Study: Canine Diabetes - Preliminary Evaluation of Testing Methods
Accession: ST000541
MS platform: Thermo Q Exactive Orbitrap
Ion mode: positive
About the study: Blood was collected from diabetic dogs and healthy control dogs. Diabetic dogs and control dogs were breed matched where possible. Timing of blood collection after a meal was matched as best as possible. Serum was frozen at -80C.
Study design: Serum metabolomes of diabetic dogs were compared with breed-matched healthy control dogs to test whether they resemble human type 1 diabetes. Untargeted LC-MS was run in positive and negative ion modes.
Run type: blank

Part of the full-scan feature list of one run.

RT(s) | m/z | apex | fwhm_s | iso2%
659 | 102.142 | 6.7e4 | 1 | -
659 | 176.083 | 7.7e4 | 2 | -
660 | 387.273 | 1.4e5 | 4 | -
660 | 327.140 | 1.0e5 | 3 | -
660 | 102.007 | 2.9e5 | 8 | -
661 | 73.532 | 1.3e5 | 2 | -
662 | 82.537 | 2.7e5 | 6 | -
662 | 90.008 | 6.0e4 | 5 | -
662 | 239.127 | 1.9e5 | 3 | -
662 | 155.143 | 9.5e4 | 12 | -
662 | 163.075 | 8.5e4 | 3 | -
662 | 83.517 | 1.9e5 | 4 | -
663 | 89.008 | 2.4e5 | 3 | -
663 | 101.925 | 6.3e4 | 2 | -
663 | 163.039 | 9.6e4 | 2 | -
663 | 222.621 | 7.8e4 | 2 | -
664 | 222.119 | 2.8e5 | 4 | -
664 | 350.220 | 7.3e4 | 1 | -
664 | 84.058 | 6.5e4 | 2 | -
664 | 92.522 | 3.0e5 | 3 | -
664 | 185.117 | 2.1e5 | 3 | -
664 | 213.600 | 1.6e5 | 2 | -
664 | 410.220 | 7.6e4 | 2 | -
664 | 234.113 | 6.8e4 | 2 | -
664 | 211.132 | 6.0e4 | 3 | -
664 | 236.111 | 6.0e4 | 3 | -
664 | 348.274 | 3.8e5 | 2 | -
664 | 286.957 | 1.7e5 | 2 | -
664 | 235.113 | 1.7e5 | 2 | -
664 | 327.141 | 1.3e5 | 3 | -
664 | 197.625 | 8.1e4 | 2 | -
664 | 89.008 | 1.9e5 | 2 | -
664 | 284.960 | 1.6e5 | 2 | -
664 | 214.600 | 8.1e4 | 2 | -
664 | 428.269 | 3.2e5 | 3 | -
664 | 79.018 | 1.8e5 | 6 | -
665 | 195.174 | 2.6e5 | 2 | -
665 | 387.273 | 1.6e5 | 4 | -
665 | 177.163 | 1.3e5 | 2 | -
665 | 242.632 | 6.9e4 | 2 | -
665 | 83.517 | 1.7e5 | 1 | -
665 | 199.169 | 1.5e5 | 2 | -
665 | 343.187 | 6.5e4 | 2 | -
665 | 102.007 | 2.8e5 | 12 | -
665 | 235.167 | 6.8e4 | 3 | -
666 | 89.008 | 2.2e5 | 1 | -
666 | 82.537 | 2.7e5 | 2 | -
666 | 95.044 | 2.6e5 | 6 | -
666 | 82.019 | 1.1e5 | 2 | -
666 | 616.462 | 1.9e5 | 5 | -
666 | 111.051 | 7.0e4 | 6 | -
667 | 163.111 | 2.6e5 | 3 | -
667 | 79.018 | 1.6e5 | 2 | -
668 | 83.517 | 1.6e5 | 2 | -
668 | 102.141 | 8.5e4 | 1 | -
668 | 82.537 | 2.8e5 | 2 | -
668 | 101.925 | 8.8e4 | 2 | -
668 | 92.522 | 2.7e5 | 2 | -
668 | 73.532 | 1.4e5 | 3 | -
668 | 172.169 | 1.1e5 | 3 | -
669 | 90.504 | 1.1e5 | 4 | -
669 | 79.018 | 1.7e5 | 1 | -
669 | 181.040 | 2.7e5 | 3 | -
669 | 223.063 | 1.1e5 | 3 | -
669 | 143.106 | 1.1e5 | 4 | -
669 | 79.018 | 1.6e5 | 2 | -
670 | 157.122 | 1.9e5 | 8 | -
670 | 95.044 | 2.4e5 | 4 | -
670 | 89.008 | 2.4e5 | 3 | -
670 | 123.545 | 6.8e4 | 5 | -
670 | 90.550 | 6.5e4 | 6 | -
670 | 92.503 | 6.0e4 | 6 | -
671 | 83.517 | 1.8e5 | 3 | -
671 | 131.552 | 9.3e4 | 18 | -
671 | 99.014 | 1.3e5 | 1 | -
671 | 79.018 | 1.8e5 | 4 | -
672 | 91.504 | 3.8e5 | 23 | -
672 | 92.522 | 2.9e5 | 4 | -
672 | 155.106 | 2.1e5 | 4 | -
672 | 83.517 | 1.7e5 | 1 | -
672 | 102.065 | 6.7e4 | 2 | -
672 | 84.064 | 3.6e5 | 23 | -
672 | 102.141 | 1.1e5 | 3 | -
673 | 99.014 | 1.4e5 | 3 | -
673 | 183.138 | 1.3e5 | 6 | -
673 | 83.517 | 1.6e5 | 1 | -
673 | 82.537 | 2.4e5 | 1 | -
673 | 73.532 | 1.2e5 | 2 | -
673 | 82.022 | 4.4e5 | 4 | -
673 | 123.550 | 6.8e4 | 1 | -
674 | 92.522 | 2.7e5 | 1 | -
674 | 91.504 | 3.8e5 | 2 | -
674 | 82.537 | 2.7e5 | 1 | -
674 | 84.058 | 6.7e4 | 2 | -
675 | 99.014 | 1.4e5 | 18 | -
675 | 92.522 | 2.7e5 | 1 | -
675 | 83.517 | 1.8e5 | 1 | -
675 | 73.532 | 1.6e5 | 2 | -
675 | 101.925 | 1.1e5 | 2 | -
675 | 185.153 | 9.7e4 | 4 | -
675 | 89.008 | 2.3e5 | 3 | -
675 | 101.927 | 8.3e4 | 2 | -
675 | 102.143 | 7.7e4 | 2 | -
676 | 215.164 | 4.2e5 | 3 | -
676 | 102.007 | 2.5e5 | 1 | -
676 | 197.153 | 1.7e5 | 3 | -
676 | 83.517 | 1.6e5 | 3 | -
676 | 110.989 | 6.7e4 | 3 | -
676 | 168.085 | 1.5e5 | 2 | -
676 | 83.536 | 6.4e4 | 2 | -
677 | 79.018 | 1.8e5 | 2 | -
677 | 82.537 | 2.8e5 | 3 | -
677 | 201.112 | 7.7e4 | 3 | -
677 | 91.504 | 4.2e5 | 6 | -
677 | 110.989 | 6.7e4 | 2 | -
678 | 73.532 | 1.5e5 | 1 | -
678 | 102.065 | 7.3e4 | 2 | -
678 | 79.018 | 1.7e5 | 2 | -
678 | 90.008 | 6.8e4 | 1 | -
678 | 89.008 | 2.2e5 | 3 | -
679 | 88.076 | 2.7e5 | 53 | -
679 | 211.169 | 2.4e5 | 15 | -
679 | 273.253 | 2.3e5 | 14 | -
679 | 259.237 | 1.7e5 | 13 | -
679 | 154.088 | 7.4e4 | 10 | -
679 | 83.517 | 1.8e5 | 3 | -
679 | 101.528 | 7.3e4 | 10 | -
679 | 195.114 | 6.9e4 | 9 | -
680 | 102.007 | 2.6e5 | 3 | -
680 | 73.532 | 1.2e5 | 2 | -
680 | 229.180 | 9.5e4 | 14 | -
680 | 109.101 | 6.7e4 | 17 | -
680 | 84.064 | 3.9e5 | 28 | -
680 | 266.151 | 2.3e5 | 16 | -
680 | 175.103 | 7.3e4 | 12 | -
680 | 88.509 | 6.8e4 | 8 | -
680 | 175.148 | 1.0e5 | 13 | -
680 | 82.537 | 2.5e5 | 6 | -
680 | 110.989 | 7.0e4 | 3 | -
681 | 82.518 | 6.2e4 | 24 | -
681 | 174.601 | 3.9e5 | 13 | -
681 | 193.158 | 1.6e5 | 15 | -
681 | 77.999 | 9.4e4 | 31 | -
681 | 88.509 | 8.6e4 | 3 | -
681 | 91.504 | 3.8e5 | 1 | -
682 | 95.044 | 2.6e5 | 12 | -
682 | 79.018 | 1.7e5 | 1 | -
682 | 102.141 | 6.1e4 | 2 | -
682 | 225.195 | 2.4e5 | 2 | -
682 | 73.532 | 1.2e5 | 2 | -
682 | 183.607 | 6.6e4 | 3 | -
683 | 89.008 | 2.5e5 | 3 | -
683 | 163.093 | 1.4e5 | 2 | -
683 | 331.247 | 2.2e5 | 3 | -
683 | 205.614 | 7.3e4 | 2 | -
683 | 313.236 | 6.8e4 | 3 | -
683 | 205.179 | 6.6e4 | 1 | -
683 | 83.517 | 1.5e5 | 1 | -
683 | 92.503 | 7.0e4 | 9 | -
684 | 91.504 | 4.2e5 | 4 | -
684 | 181.122 | 7.3e4 | 3 | -
684 | 79.018 | 1.5e5 | 8 | -
684 | 82.019 | 7.0e4 | 1 | -
685 | 92.503 | 7.6e4 | 2 | -
686 | 376.201 | 2.8e5 | 3 | -
686 | 674.504 | 1.4e5 | 5 | -
686 | 166.086 | 6.6e4 | 2 | -
686 | 101.928 | 7.7e4 | 1 | -
686 | 317.195 | 1.1e5 | 2 | -
686 | 89.008 | 2.4e5 | 1 | -
686 | 171.138 | 1.8e5 | 8 | -
686 | 528.263 | 6.2e4 | 2 | -
686 | 185.153 | 1.0e5 | 8 | -
686 | 342.101 | 8.9e4 | 2 | -
686 | 675.506 | 6.3e4 | 3 | -
687 | 92.522 | 2.7e5 | 17 | -
687 | 89.008 | 2.8e5 | 1 | -
687 | 110.990 | 7.7e4 | 6 | -
687 | 123.545 | 6.1e4 | 7 | -
688 | 83.517 | 1.6e5 | 6 | -
688 | 424.326 | 3.3e5 | 5 | -
688 | 89.008 | 2.4e5 | 1 | -
688 | 407.299 | 9.1e4 | 4 | -
688 | 429.281 | 1.3e5 | 4 | -
689 | 88.076 | 2.6e5 | 13 | -
689 | 172.169 | 8.0e4 | 2 | -
689 | 92.503 | 7.6e4 | 8 | -
689 | 82.022 | 4.4e5 | 2 | -
689 | 102.065 | 7.5e4 | 4 | -
689 | 89.008 | 2.7e5 | 1 | -
689 | 95.044 | 2.3e5 | 2 | -
690 | 79.018 | 1.4e5 | 3 | -
690 | 245.174 | 1.1e5 | 2 | -
690 | 101.925 | 1.0e5 | 4 | -
690 | 111.055 | 9.2e4 | 57 | -
690 | 183.091 | 6.4e4 | 2 | -
691 | 89.008 | 2.7e5 | 5 | -
691 | 102.141 | 1.1e5 | 4 | -
691 | 227.163 | 7.5e4 | 3 | -
691 | 73.532 | 1.3e5 | 1 | -
691 | 101.928 | 8.8e4 | 1 | -
691 | 343.295 | 7.9e4 | 2 | -
691 | 195.137 | 7.0e4 | 3 | -
691 | 82.022 | 4.3e5 | 2 | -
691 | 95.044 | 2.1e5 | 3 | -
691 | 102.064 | 9.8e4 | 3 | -
691 | 213.148 | 6.0e4 | 3 | -
691 | 151.075 | 2.8e5 | 4 | -
693 | 73.532 | 1.2e5 | 1 | -
693 | 240.195 | 8.0e4 | 2 | -
693 | 169.158 | 3.3e5 | 4 | -
693 | 83.517 | 1.5e5 | 3 | -
693 | 262.177 | 1.4e5 | 2 | -
693 | 197.153 | 1.2e5 | 4 | -
693 | 272.221 | 7.9e4 | 2 | -
693 | 293.108 | 7.4e4 | 2 | -
693 | 82.022 | 4.4e5 | 2 | -
694 | 102.007 | 2.6e5 | 17 | -
694 | 82.537 | 2.5e5 | 11 | -
694 | 95.044 | 2.4e5 | 1 | -
694 | 83.517 | 1.5e5 | 3 | -
694 | 104.107 | 1.5e5 | 91 | -
694 | 102.063 | 1.3e5 | 1 | -
694 | 544.339 | 1.9e5 | 18 | -
694 | 127.111 | 8.5e4 | 7 | -
695 | 99.014 | 1.3e5 | 4 | -
695 | 73.532 | 1.2e5 | 3 | -
696 | 95.044 | 2.3e5 | 19 | -
696 | 88.509 | 7.8e4 | 21 | -
696 | 183.138 | 9.8e4 | 7 | -
696 | 137.132 | 1.3e5 | 3 | -
696 | 92.503 | 8.3e4 | 3 | -
696 | 291.646 | 7.6e4 | 10 | -
697 | 92.522 | 2.1e5 | 2 | -
697 | 82.022 | 4.1e5 | 2 | -
697 | 84.058 | 6.3e4 | 10 | -
698 | 169.122 | 1.6e5 | 5 | -
698 | 211.132 | 8.0e4 | 4 | -
698 | 226.629 | 6.4e4 | 4 | -
698 | 387.166 | 6.4e4 | 4 | -
698 | 185.100 | 6.0e4 | 3 | -
698 | 89.008 | 2.7e5 | 5 | -
698 | 354.232 | 2.4e5 | 4 | -
698 | 348.273 | 2.1e5 | 4 | -
698 | 214.600 | 1.3e5 | 3 | -
698 | 213.600 | 1.0e5 | 4 | -
698 | 73.532 | 1.2e5 | 3 | -
698 | 197.625 | 6.8e4 | 4 | -
699 | 97.076 | 2.7e5 | 132 | -
699 | 79.018 | 1.5e5 | 14 | -
699 | 369.193 | 7.3e4 | 4 | -
699 | 226.127 | 2.6e5 | 4 | -
699 | 88.076 | 2.5e5 | 5 | -
699 | 185.116 | 1.2e5 | 4 | -
699 | 255.158 | 7.9e4 | 2 | -
700 | 225.148 | 1.8e5 | 2 | -
700 | 82.022 | 3.8e5 | 2 | -
701 | 89.008 | 2.4e5 | 1 | -
701 | 102.141 | 7.1e4 | 3 | -
701 | 83.517 | 1.5e5 | 2 | -
702 | 89.008 | 2.6e5 | 1 | -
702 | 82.019 | 8.0e4 | 2 | -
702 | 92.522 | 2.3e5 | 8 | -
702 | 333.263 | 6.7e4 | 2 | -
702 | 110.990 | 9.8e4 | 19 | -
702 | 73.532 | 1.2e5 | 4 | -
703 | 82.022 | 4.1e5 | 3 | -
703 | 89.008 | 2.6e5 | 1 | -
703 | 155.106 | 1.1e5 | 4 | -
703 | 92.503 | 8.6e4 | 7 | -
703 | 82.019 | 7.8e4 | 2 | -
703 | 97.076 | 2.5e5 | 8 | -
704 | 90.008 | 7.3e4 | 9 | -
704 | 88.076 | 2.5e5 | 2 | -
705 | 89.008 | 2.6e5 | 2 | -
705 | 84.959 | 8.0e4 | 37 | -
705 | 92.503 | 7.5e4 | 1 | -
706 | 82.022 | 3.8e5 | 2 | -
706 | 102.008 | 2.1e5 | 2 | -
706 | 77.999 | 1.0e5 | 18 | -
706 | 92.503 | 7.5e4 | 2 | -
706 | 82.537 | 2.1e5 | 2 | -
706 | 73.532 | 1.1e5 | 2 | -
706 | 213.148 | 1.6e5 | 2 | -
706 | 111.055 | 1.0e5 | 21 | -
706 | 217.104 | 7.1e4 | 3 | -
706 | 89.008 | 2.8e5 | 2 | -
707 | 102.061 | 2.2e5 | 25 | -
707 | 83.517 | 1.4e5 | 8 | -
707 | 837.256 | 1.3e5 | 2 | -
708 | 73.532 | 1.2e5 | 3 | -
708 | 110.988 | 1.0e5 | 22 | -
708 | 79.018 | 1.3e5 | 11 | -
708 | 92.503 | 8.4e4 | 2 | -
708 | 92.522 | 2.1e5 | 2 | -
708 | 299.185 | 6.2e4 | 2 | -
709 | 327.216 | 7.0e4 | 2 | -
710 | 102.141 | 7.1e4 | 4 | -
710 | 92.503 | 8.5e4 | 2 | -
710 | 185.153 | 1.3e5 | 3 | -
711 | 89.008 | 3.0e5 | 3 | -
711 | 209.153 | 1.9e5 | 3 | -
711 | 92.503 | 8.7e4 | 2 | -
712 | 88.509 | 7.8e4 | 13 | -
713 | 70.991 | 6.3e4 | 18 | -
713 | 188.061 | 1.8e5 | 2 | -
713 | 111.055 | 8.2e4 | 5 | -
713 | 214.089 | 2.9e5 | 3 | -
714 | 88.076 | 2.6e5 | 11 | -
714 | 83.517 | 1.4e5 | 1 | -
714 | 309.169 | 7.2e4 | 2 | -
714 | 82.022 | 3.7e5 | 2 | -
714 | 465.341 | 9.4e4 | 5 | -
714 | 171.138 | 1.9e5 | 5 | -
714 | 92.503 | 1.0e5 | 3 | -
714 | 73.532 | 1.1e5 | 1 | -
714 | 482.368 | 4.0e5 | 5 | 6
714 | 99.014 | 1.7e5 | 23 | -
715 | 264.193 | 1.2e5 | 13 | -
715 | 487.323 | 9.0e4 | 4 | -
715 | 89.008 | 3.1e5 | 4 | -
715 | 83.517 | 1.3e5 | 1 | -
715 | 82.019 | 7.6e4 | 3 | -
716 | 367.331 | 1.4e5 | 2 | -
716 | 73.532 | 1.1e5 | 2 | -
716 | 389.313 | 8.3e4 | 2 | -
716 | 242.211 | 1.1e5 | 13 | -
716 | 83.517 | 1.4e5 | 3 | -
716 | 70.012 | 4.1e5 | 5 | -
716 | 95.044 | 2.1e5 | 4 | -
717 | 92.503 | 9.3e4 | 1 | -
718 | 82.022 | 3.4e5 | 2 | -
718 | 174.601 | 6.0e4 | 2 | -
718 | 169.158 | 2.3e5 | 3 | -
718 | 83.517 | 1.4e5 | 2 | -
719 | 111.055 | 8.7e4 | 15 | -
719 | 92.522 | 2.2e5 | 36 | -
719 | 102.006 | 2.1e5 | 11 | -
719 | 73.532 | 1.1e5 | 4 | -
719 | 82.022 | 3.8e5 | 5 | -
719 | 92.503 | 8.0e4 | 1 | -
720 | 255.158 | 7.2e4 | 2 | -
720 | 235.130 | 7.1e4 | 3 | -
721 | 88.076 | 2.5e5 | 22 | -
721 | 92.503 | 9.2e4 | 2 | -
721 | 83.517 | 1.5e5 | 2 | -
721 | 89.008 | 3.5e5 | 3 | -
721 | 172.169 | 8.8e4 | 2 | -
721 | 520.339 | 1.4e5 | 13 | -
722 | 92.503 | 1.0e5 | 1 | -
722 | 317.279 | 9.6e4 | 3 | -
722 | 70.012 | 3.6e5 | 2 | -
722 | 79.018 | 1.2e5 | 6 | -
723 | 84.064 | 3.3e5 | 12 | -
723 | 92.503 | 9.5e4 | 1 | -
723 | 73.532 | 9.9e4 | 2 | -
723 | 70.012 | 3.8e5 | 2 | -
723 | 91.008 | 1.5e5 | 36 | -
723 | 83.517 | 1.4e5 | 4 | -
724 | 296.255 | 1.9e5 | 2 | -
724 | 99.014 | 1.6e5 | 6 | -
724 | 92.503 | 1.1e5 | 3 | -
724 | 82.022 | 3.9e5 | 4 | -
724 | 89.008 | 3.4e5 | 1 | -
724 | 169.122 | 1.1e5 | 5 | -
724 | 73.532 | 1.0e5 | 2 | -
724 | 88.509 | 9.4e4 | 7 | -
724 | 90.009 | 7.0e4 | 3 | -
724 | 502.292 | 3.6e5 | 3 | -
724 | 270.623 | 1.0e5 | 3 | -
725 | 185.153 | 3.0e5 | 4 | -
725 | 111.066 | 9.4e4 | 81 | -
725 | 70.012 | 3.8e5 | 2 | -
725 | 209.189 | 1.0e5 | 3 | -
725 | 73.532 | 9.9e4 | 1 | -
725 | 197.189 | 8.8e4 | 2 | -
726 | 181.086 | 1.6e5 | 2 | -
726 | 219.137 | 1.1e5 | 2 | -
726 | 156.042 | 1.2e5 | 67 | -
726 | 219.606 | 9.4e4 | 2 | -
726 | 199.093 | 7.0e4 | 2 | -
726 | 288.289 | 6.2e4 | 2 | -
726 | 102.141 | 6.0e4 | 3 | -
727 | 262.143 | 4.0e5 | 2 | -
727 | 70.012 | 3.6e5 | 2 | -
727 | 328.211 | 1.5e5 | 2 | -
727 | 276.193 | 1.5e5 | 2 | -
727 | 254.211 | 1.1e5 | 2 | -
727 | 318.299 | 8.2e4 | 2 | -
727 | 92.503 | 1.3e5 | 2 | -
727 | 73.532 | 1.0e5 | 2 | -
728 | 88.509 | 7.6e4 | 2 | -
728 | 99.014 | 1.5e5 | 6 | -
728 | 110.991 | 1.1e5 | 7 | -
729 | 83.517 | 1.2e5 | 2 | -
729 | 92.503 | 1.0e5 | 1 | -
729 | 89.008 | 3.6e5 | 3 | -
729 | 102.063 | 8.9e4 | 2 | -
730 | 89.008 | 3.3e5 | 1 | -
730 | 216.096 | 2.6e5 | 2 | -
